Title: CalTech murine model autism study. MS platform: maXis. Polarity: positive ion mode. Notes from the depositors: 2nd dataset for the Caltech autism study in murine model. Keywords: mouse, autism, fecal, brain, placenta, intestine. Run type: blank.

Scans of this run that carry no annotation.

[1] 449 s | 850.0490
[175.9827, 6]
[217.9815, 6]
[228.9111, 6]
[246.9357, 7]
[256.8229, 9]
[294.1127, 6]
[302.9246, 6]
[388.9965, 6]
[451.9625, 8]
[481.0006, 6]
[563.9625, 9]
[675.9850, 9]
[676.9752, 11]
[714.2654, 5]
[744.9709, 7]
[807.9985, 100]
[809.0064, 34]
[850.0564, 46]

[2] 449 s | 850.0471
[182.9718, 8]
[184.0683, 9]
[286.9809, 8]
[287.9975, 9]
[327.9777, 9]
[424.9224, 10]
[629.5596, 7]
[646.4053, 11]
[675.9866, 11]
[702.1188, 7]
[754.5779, 8]
[804.8445, 10]
[808.0016, 100]
[808.9901, 15]
[846.3047, 9]
[848.2260, 9]
[848.3159, 8]
[850.0420, 56]

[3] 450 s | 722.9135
[80.9477, 11]
[151.0379, 14]
[182.0282, 11]
[184.0667, 41]
[264.2698, 62]
[265.2834, 18]
[274.0893, 100]
[275.0993, 13]
[292.1003, 57]
[410.2839, 11]
[454.1644, 13]
[516.5093, 12]
[521.5186, 16]
[538.5134, 12]
[578.5329, 54]
[706.6691, 13]
[719.5383, 38]
[720.5457, 28]

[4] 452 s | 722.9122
[184.0708, 75]
[196.0665, 19]
[197.0439, 28]
[264.2682, 36]
[265.2643, 28]
[274.0894, 100]
[275.0967, 39]
[282.2773, 21]
[292.1028, 67]
[502.4820, 17]
[520.5134, 45]
[539.5306, 16]
[541.1214, 17]
[578.5178, 64]
[579.4816, 17]
[579.5198, 13]
[682.5873, 14]
[720.5426, 38]

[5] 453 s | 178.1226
[91.0552, 5]
[118.9642, 6]
[119.0489, 8]
[153.9371, 13]
[156.8918, 5]
[168.9864, 9]
[171.9453, 13]
[178.1196, 100]

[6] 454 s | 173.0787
[102.9461, 5]
[110.9757, 4]
[125.9634, 4]
[127.9604, 4]
[131.9467, 3]
[137.9611, 9]
[139.1093, 3]
[140.9934, 3]
[146.9972, 3]
[148.9698, 5]
[149.9457, 3]
[150.9579, 3]
[151.9618, 4]
[153.9605, 6]
[154.9628, 13]
[155.9775, 7]
[167.9692, 4]
[173.0790, 100]

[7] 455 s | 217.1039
[97.9823, 8]
[134.8835, 10]
[135.9244, 13]
[174.9619, 13]
[176.9345, 10]
[217.1068, 100]

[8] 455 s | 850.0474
[132.9905, 5]
[277.9820, 7]
[290.9875, 6]
[299.2589, 5]
[306.9846, 7]
[471.1364, 5]
[471.9575, 7]
[504.3583, 6]
[550.8720, 6]
[596.4902, 6]
[645.8414, 6]
[675.9954, 20]
[734.8677, 6]
[786.9598, 6]
[800.5714, 6]
[808.0024, 100]
[809.0032, 22]
[850.0439, 28]

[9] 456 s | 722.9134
[110.1045, 8]
[121.0282, 15]
[184.0728, 87]
[197.0471, 11]
[252.2551, 15]
[264.2698, 47]
[274.0908, 100]
[275.0924, 17]
[282.2823, 10]
[292.1028, 30]
[520.5099, 22]
[521.5092, 10]
[578.5190, 29]
[682.5515, 11]
[700.5764, 9]
[704.6555, 10]
[719.5437, 12]
[720.5504, 19]

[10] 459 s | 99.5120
[90.9484, 77]
[96.0069, 100]
[97.0884, 90]
[98.0090, 97]

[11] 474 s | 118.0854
[93.9569, 4]
[118.0846, 100]

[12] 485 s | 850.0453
[209.0805, 5]
[299.8445, 5]
[388.8212, 7]
[415.0689, 7]
[431.9436, 10]
[451.9468, 6]
[544.9615, 5]
[550.4934, 6]
[563.9630, 10]
[564.9773, 6]
[586.6406, 6]
[625.5417, 5]
[675.9695, 9]
[807.9977, 100]
[809.0031, 24]
[813.5315, 6]
[832.4616, 5]
[850.0557, 26]

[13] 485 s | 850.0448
[169.0916, 6]
[184.0704, 9]
[188.9621, 6]
[339.9291, 7]
[419.9896, 6]
[452.7691, 7]
[455.4498, 7]
[471.9555, 6]
[509.2459, 7]
[650.5042, 6]
[650.6538, 6]
[675.9700, 7]
[676.0975, 6]
[693.9823, 6]
[807.9239, 8]
[808.0020, 100]
[832.4776, 6]
[850.0425, 21]

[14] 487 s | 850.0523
[87.0422, 7]
[184.0734, 8]
[228.9054, 6]
[231.1440, 7]
[245.9359, 8]
[312.9059, 8]
[496.2361, 10]
[568.8608, 7]
[638.4485, 6]
[651.5228, 6]
[681.2902, 7]
[721.4896, 7]
[754.5342, 7]
[802.4128, 6]
[808.0041, 100]
[808.9977, 15]
[830.6573, 7]
[850.0535, 51]

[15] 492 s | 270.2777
[80.9476, 9]
[121.9586, 10]
[135.0014, 5]
[230.1493, 10]
[250.8810, 11]
[270.2774, 100]

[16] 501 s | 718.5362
[85.1037, 8]
[109.1039, 7]
[125.0023, 15]
[135.1146, 11]
[167.0350, 6]
[184.0731, 100]
[185.0784, 7]
[186.0777, 8]
[264.2674, 9]
[274.0872, 14]
[418.2687, 6]
[520.5124, 11]
[521.5171, 7]
[538.5158, 9]
[577.5163, 90]
[578.4731, 8]
[578.5154, 44]
[718.5438, 58]

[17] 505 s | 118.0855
[101.0604, 11]
[118.0852, 100]

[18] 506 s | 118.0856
[104.9379, 5]
[118.0854, 100]

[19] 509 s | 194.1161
[153.9786, 8]
[194.1183, 100]

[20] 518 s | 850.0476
[80.9467, 6]
[245.9317, 8]
[251.8818, 5]
[290.0014, 7]
[295.9852, 6]
[315.0226, 6]
[370.9855, 5]
[391.9276, 5]
[502.3257, 7]
[506.4750, 5]
[509.2265, 6]
[675.9844, 10]
[687.8245, 5]
[808.0026, 100]
[809.0025, 21]
[812.9594, 5]
[832.4762, 10]
[850.0482, 32]

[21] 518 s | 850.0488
[143.0899, 6]
[166.9595, 7]
[184.0648, 7]
[204.0816, 6]
[252.9460, 6]
[279.1217, 8]
[305.9782, 10]
[475.2213, 7]
[563.9688, 9]
[650.5233, 9]
[675.9716, 16]
[720.4853, 6]
[793.0396, 7]
[807.9991, 100]
[808.9865, 17]
[809.0170, 17]
[809.9957, 7]
[850.0583, 37]

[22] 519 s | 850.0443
[145.1037, 5]
[246.9187, 5]
[266.1662, 8]
[305.9864, 11]
[319.9264, 10]
[549.5146, 6]
[583.9775, 6]
[631.2893, 6]
[650.5311, 5]
[655.9698, 6]
[675.9868, 15]
[731.6256, 7]
[807.8449, 6]
[807.9960, 100]
[846.5782, 8]
[846.6983, 8]
[848.5280, 8]
[850.0474, 74]

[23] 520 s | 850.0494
[165.9479, 7]
[184.0706, 6]
[189.1721, 7]
[205.0388, 6]
[289.9952, 9]
[407.2324, 6]
[451.9584, 10]
[513.0263, 6]
[522.3411, 7]
[651.5225, 6]
[652.5687, 6]
[675.9773, 15]
[763.4449, 6]
[807.9990, 100]
[809.0066, 26]
[810.5165, 6]
[832.4642, 6]
[850.0400, 64]

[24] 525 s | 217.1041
[133.9296, 13]
[151.9411, 5]
[155.9322, 14]
[171.9507, 8]
[192.9617, 9]
[199.1683, 9]
[217.1020, 100]

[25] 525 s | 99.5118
[88.0054, 27]
[95.9503, 21]
[97.0093, 100]
[99.5112, 46]

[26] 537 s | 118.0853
[76.9351, 11]
[79.9376, 8]
[94.9442, 9]
[115.9613, 4]
[118.0843, 100]

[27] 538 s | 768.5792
[123.1201, 8]
[124.9976, 3]
[146.9821, 7]
[184.0727, 100]
[185.0772, 5]
[186.0770, 4]
[195.0025, 5]
[263.2604, 3]
[341.2966, 5]
[482.3603, 3]
[585.4806, 3]
[626.5237, 4]
[627.5334, 20]
[628.5372, 11]
[629.5291, 5]
[630.5491, 6]
[709.5401, 3]
[766.5670, 6]

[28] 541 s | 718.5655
[184.0726, 100]
[185.0762, 7]
[577.5205, 25]
[578.5271, 8]
[718.5710, 45]

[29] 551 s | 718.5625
[124.9996, 5]
[184.0730, 100]
[185.0765, 4]
[577.5233, 19]
[578.5222, 5]
[579.5359, 4]
[718.5731, 44]

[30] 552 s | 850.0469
[241.1880, 9]
[284.0031, 21]
[299.2050, 11]
[305.9780, 15]
[353.1986, 9]
[359.1671, 13]
[441.9832, 10]
[478.3364, 11]
[507.5110, 14]
[508.3542, 9]
[552.5040, 11]
[675.9622, 10]
[693.9867, 14]
[802.5198, 9]
[807.9930, 100]
[809.0332, 18]
[847.6002, 10]
[850.0402, 40]

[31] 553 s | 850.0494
[138.9678, 9]
[146.9802, 7]
[228.9116, 10]
[239.1428, 8]
[241.0342, 10]
[267.9973, 12]
[504.2275, 7]
[521.5042, 7]
[551.5018, 13]
[563.9670, 7]
[605.5449, 7]
[675.9771, 12]
[695.9415, 9]
[807.9993, 100]
[809.0073, 43]
[809.9990, 10]
[834.4890, 11]
[850.0546, 47]

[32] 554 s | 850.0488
[144.0935, 5]
[234.9614, 4]
[242.8607, 5]
[264.0897, 4]
[283.9966, 10]
[305.9820, 12]
[385.9398, 4]
[563.9047, 5]
[675.9723, 12]
[748.3976, 5]
[756.5447, 5]
[771.5235, 5]
[790.5148, 5]
[808.0014, 100]
[808.1393, 5]
[809.0182, 13]
[834.4971, 7]
[850.0546, 31]

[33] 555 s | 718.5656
[184.0724, 100]
[185.0775, 6]
[577.5203, 14]
[578.5192, 6]
[718.5743, 24]

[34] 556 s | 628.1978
[207.0306, 25]
[223.0632, 76]
[224.0678, 24]
[225.0441, 33]
[281.0492, 16]
[285.0061, 56]
[299.0637, 54]
[300.0571, 20]
[355.0682, 96]
[356.0702, 28]
[357.0665, 45]
[359.0254, 36]
[371.1031, 100]
[372.0968, 77]
[373.0995, 27]
[374.0996, 20]
[445.1130, 40]
[446.1265, 41]

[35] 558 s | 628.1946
[167.0537, 17]
[223.0647, 65]
[224.0659, 18]
[225.0415, 32]
[266.9966, 16]
[285.0107, 34]
[297.0864, 16]
[298.0859, 15]
[299.0714, 36]
[300.0539, 21]
[355.0683, 100]
[356.0684, 23]
[359.0280, 19]
[371.0990, 78]
[372.0957, 28]
[373.1039, 15]
[445.1234, 25]
[625.3839, 22]

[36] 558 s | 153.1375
[133.9188, 4]
[135.9294, 12]
[153.1377, 100]

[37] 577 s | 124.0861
[102.9542, 5]
[116.9790, 8]
[124.0887, 100]

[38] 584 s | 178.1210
[160.0744, 5]
[178.1222, 100]

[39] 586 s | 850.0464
[153.1023, 9]
[184.0749, 25]
[266.7633, 9]
[267.9993, 9]
[284.0016, 12]
[297.9599, 9]
[305.9825, 9]
[471.9670, 10]
[478.3299, 11]
[490.7982, 10]
[724.4761, 10]
[756.5547, 13]
[774.5692, 13]
[782.5640, 14]
[808.0092, 100]
[809.0078, 24]
[829.5389, 13]
[850.0495, 42]

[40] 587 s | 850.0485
[145.0816, 7]
[184.0721, 9]
[185.0129, 7]
[245.9365, 8]
[268.0033, 8]
[283.9982, 18]
[305.9792, 11]
[319.9320, 10]
[397.1000, 8]
[563.9631, 7]
[675.9728, 15]
[734.5686, 8]
[782.5556, 14]
[807.9966, 100]
[809.0013, 19]
[810.0163, 6]
[835.5050, 10]
[850.0413, 50]

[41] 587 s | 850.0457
[146.9829, 14]
[184.0744, 12]
[267.9971, 10]
[284.0021, 9]
[451.9448, 14]
[478.3318, 9]
[543.9579, 10]
[551.5125, 9]
[563.9640, 13]
[734.5712, 17]
[760.5745, 14]
[761.5994, 12]
[782.5566, 17]
[783.5665, 16]
[808.0084, 100]
[808.9911, 9]
[835.4850, 15]
[850.0492, 75]

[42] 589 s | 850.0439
[146.9776, 10]
[159.9466, 8]
[184.0692, 8]
[266.9908, 7]
[283.2712, 7]
[337.9245, 7]
[451.9611, 8]
[504.3421, 8]
[551.4982, 9]
[552.5068, 8]
[782.5738, 10]
[783.5730, 9]
[808.0021, 100]
[809.0090, 20]
[809.9886, 11]
[834.4969, 14]
[848.4955, 9]
[850.0509, 55]

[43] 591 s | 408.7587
[125.0054, 40]
[184.0754, 38]
[189.0091, 100]
[191.0010, 48]
[195.1751, 59]
[200.0597, 40]
[202.9411, 57]
[203.0222, 53]
[206.0189, 43]
[216.9387, 40]
[217.0357, 62]
[256.0261, 40]
[268.9513, 57]
[336.1898, 48]
[339.1820, 91]
[341.1614, 43]
[354.1990, 90]
[407.1971, 71]

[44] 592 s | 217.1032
[95.0499, 8]
[133.9332, 10]
[135.9265, 6]
[174.0300, 7]
[176.0782, 11]
[217.1040, 100]

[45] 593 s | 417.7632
[83.0873, 38]
[123.0488, 45]
[124.9986, 68]
[133.0836, 42]
[173.0111, 38]
[177.0125, 62]
[200.0220, 49]
[215.0117, 52]
[333.1714, 100]
[345.1638, 45]
[349.1699, 42]
[351.1847, 57]
[356.1989, 43]
[363.6990, 51]
[367.1927, 62]
[368.1945, 49]
[369.1895, 63]
[405.2443, 40]

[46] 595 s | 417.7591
[80.9480, 43]
[86.0960, 67]
[116.9737, 48]
[157.0350, 41]
[163.0026, 38]
[172.9567, 55]
[180.0417, 45]
[181.0255, 39]
[284.1261, 49]
[287.7975, 45]
[313.1734, 42]
[331.1756, 42]
[360.1670, 41]
[367.1566, 38]
[367.1883, 100]
[369.2041, 68]
[370.2001, 46]
[399.7643, 77]

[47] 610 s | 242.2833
[226.1378, 12]
[242.2864, 100]

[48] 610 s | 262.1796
[103.0492, 22]
[123.0480, 22]
[189.0912, 28]
[218.1570, 27]
[230.8797, 23]
[260.1633, 15]
[262.1817, 100]

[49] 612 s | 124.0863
[115.9619, 6]
[124.0861, 100]

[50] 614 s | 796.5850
[98.9842, 12]
[124.9982, 9]
[129.0661, 8]
[139.1440, 7]
[162.9532, 8]
[184.0744, 43]
[478.3373, 10]
[652.5531, 7]
[655.5648, 100]
[656.5731, 60]
[657.5691, 23]
[773.0074, 7]
[792.5683, 7]
[793.4855, 19]
[793.5190, 20]
[794.5073, 8]
[794.6109, 17]
[796.5759, 50]

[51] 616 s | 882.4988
[129.9593, 6]
[283.0320, 4]
[283.9926, 6]
[289.9785, 7]
[305.9799, 100]
[306.9834, 20]
[307.9843, 5]
[384.8525, 5]
[600.5134, 5]
[623.4935, 7]
[625.5243, 9]
[626.5275, 5]
[627.5272, 18]
[628.5471, 5]
[675.8831, 4]
[780.5544, 4]
[880.5014, 15]
[882.5002, 36]

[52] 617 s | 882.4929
[146.9785, 7]
[149.1271, 6]
[184.0692, 7]
[283.0223, 8]
[303.9854, 11]
[305.9456, 14]
[305.9797, 100]
[306.9811, 29]
[307.1624, 6]
[307.9871, 5]
[341.2990, 7]
[625.5045, 6]
[627.5343, 32]
[699.5223, 11]
[782.5664, 5]
[861.5080, 6]
[878.6903, 7]
[882.4924, 85]

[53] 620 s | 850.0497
[146.9851, 11]
[241.2006, 9]
[283.9957, 14]
[458.1814, 12]
[478.3291, 15]
[501.9808, 9]
[552.5188, 11]
[563.9727, 9]
[641.2479, 9]
[655.9927, 12]
[675.9931, 9]
[782.5826, 14]
[786.1248, 10]
[808.0027, 100]
[809.0069, 22]
[833.6083, 9]
[846.5723, 12]
[850.0453, 62]

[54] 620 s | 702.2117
[125.0002, 15]
[184.0721, 100]
[223.0619, 27]
[281.0541, 27]
[299.0593, 46]
[313.2710, 16]
[339.2933, 15]
[355.0682, 46]
[356.0681, 20]
[359.0287, 45]
[371.1004, 43]
[372.0980, 15]
[373.1010, 12]
[429.0798, 23]
[445.1226, 27]
[561.5344, 12]
[563.5355, 25]
[698.9475, 15]

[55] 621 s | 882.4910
[283.0170, 14]
[303.9830, 18]
[305.9805, 79]
[306.9766, 14]
[307.9802, 12]
[518.3563, 7]
[625.5219, 11]
[626.5402, 7]
[627.5348, 17]
[628.5363, 6]
[757.5505, 6]
[760.5858, 7]
[793.4728, 7]
[793.5217, 6]
[843.9983, 7]
[879.5051, 9]
[880.5117, 25]
[882.4927, 100]

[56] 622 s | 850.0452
[146.9811, 16]
[184.0733, 28]
[201.9833, 8]
[274.2170, 9]
[277.9613, 8]
[297.9345, 8]
[504.3297, 12]
[563.9721, 9]
[675.9911, 16]
[694.7599, 8]
[723.4928, 12]
[782.5667, 24]
[796.8450, 9]
[807.9263, 13]
[807.9974, 100]
[808.9905, 10]
[810.0067, 10]
[850.0415, 17]

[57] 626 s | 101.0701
[88.0039, 11]
[98.0056, 13]
[101.0688, 100]

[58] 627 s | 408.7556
[81.0678, 33]
[86.0952, 73]
[110.0678, 32]
[152.9904, 28]
[153.0169, 39]
[163.0144, 54]
[174.0296, 28]
[181.0224, 35]
[182.0274, 46]
[184.0726, 53]
[185.0119, 50]
[190.9844, 28]
[201.0235, 28]
[247.0691, 36]
[277.2064, 36]
[345.2470, 46]
[357.1946, 100]
[367.1288, 29]

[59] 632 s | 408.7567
[86.0947, 89]
[95.0846, 74]
[144.9735, 57]
[163.0143, 100]
[166.9962, 58]
[169.0256, 57]
[199.0683, 53]
[241.0389, 66]
[243.0598, 53]
[251.9870, 49]
[253.0801, 68]
[276.1336, 55]
[331.1743, 49]
[337.1411, 57]
[349.1859, 53]
[357.1845, 98]
[358.2034, 57]
[365.1336, 58]

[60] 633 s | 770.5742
[125.0017, 13]
[146.9803, 18]
[184.0726, 100]
[185.1319, 13]
[195.0026, 17]
[341.3010, 33]
[563.5512, 18]
[599.4882, 15]
[627.5330, 21]
[628.5473, 28]
[629.5481, 94]
[630.5507, 49]
[723.5010, 21]
[756.5520, 27]
[760.5859, 32]
[767.7246, 13]
[768.5878, 65]
[770.5787, 80]

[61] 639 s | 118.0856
[76.9317, 8]
[118.0865, 100]

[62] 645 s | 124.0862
[83.0561, 4]
[124.0859, 100]

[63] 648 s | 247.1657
[124.0856, 100]
[125.0931, 4]
[148.0893, 23]
[149.0818, 6]
[189.1079, 7]
[193.1199, 9]
[204.9772, 8]
[206.1432, 10]
[222.9936, 10]
[235.8945, 7]
[247.1621, 68]

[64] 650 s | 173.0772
[130.9660, 9]
[168.1132, 5]
[173.0786, 100]

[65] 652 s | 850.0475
[146.9814, 10]
[162.9630, 12]
[245.9393, 10]
[283.9934, 9]
[322.0057, 8]
[354.2505, 9]
[417.2149, 8]
[478.3271, 16]
[675.9794, 8]
[723.4807, 16]
[724.4897, 8]
[760.5891, 9]
[782.5667, 31]
[807.9995, 100]
[809.0011, 27]
[846.5541, 11]
[848.4428, 11]
[850.0444, 40]

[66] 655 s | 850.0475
[146.9811, 24]
[184.0746, 20]
[187.0175, 11]
[245.9343, 23]
[346.1857, 10]
[504.3427, 11]
[551.4880, 13]
[675.9755, 12]
[723.4982, 15]
[724.4998, 13]
[782.5627, 21]
[783.5549, 15]
[784.5630, 11]
[807.9956, 100]
[808.9875, 23]
[809.0217, 15]
[835.5035, 11]
[850.0479, 40]

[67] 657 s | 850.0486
[146.9800, 8]
[197.1159, 6]
[236.9649, 8]
[236.9908, 6]
[241.1389, 5]
[293.9738, 8]
[295.9729, 8]
[358.9362, 6]
[367.2282, 7]
[551.4988, 12]
[675.9880, 31]
[693.9992, 6]
[708.6063, 6]
[782.5707, 18]
[783.5635, 6]
[808.0010, 100]
[809.0009, 9]
[850.0492, 36]

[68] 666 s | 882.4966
[121.0832, 9]
[184.0719, 16]
[203.1749, 10]
[230.9144, 10]
[303.9865, 11]
[305.9815, 93]
[306.9836, 20]
[339.2917, 9]
[504.3400, 9]
[509.2194, 11]
[625.5201, 66]
[626.5221, 24]
[627.5364, 38]
[757.5680, 10]
[793.4862, 20]
[794.4713, 11]
[880.5001, 57]
[882.4901, 100]

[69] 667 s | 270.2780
[85.1008, 8]
[90.0552, 9]
[101.0592, 11]
[112.0765, 7]
[126.1355, 7]
[147.0863, 8]
[153.0725, 10]
[226.2564, 12]
[230.1412, 7]
[252.1615, 8]
[268.2740, 6]
[270.2753, 100]

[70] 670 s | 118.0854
[116.9681, 10]
[117.0686, 9]
[117.9550, 12]
[118.0849, 100]

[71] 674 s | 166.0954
[84.0499, 19]
[120.0791, 12]
[123.1142, 9]
[123.1438, 6]
[124.0868, 44]
[148.0874, 15]
[166.0947, 100]

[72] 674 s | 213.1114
[130.0874, 70]
[134.0943, 8]
[170.1777, 12]
[173.1081, 5]
[213.1131, 100]

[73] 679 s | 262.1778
[124.0498, 83]
[161.0935, 59]
[191.1814, 69]
[221.0877, 41]
[233.9005, 100]
[244.1372, 72]

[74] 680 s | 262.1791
[115.9651, 14]
[164.0238, 12]
[194.0124, 7]
[203.1082, 8]
[233.1218, 11]
[240.8822, 6]
[262.1828, 100]
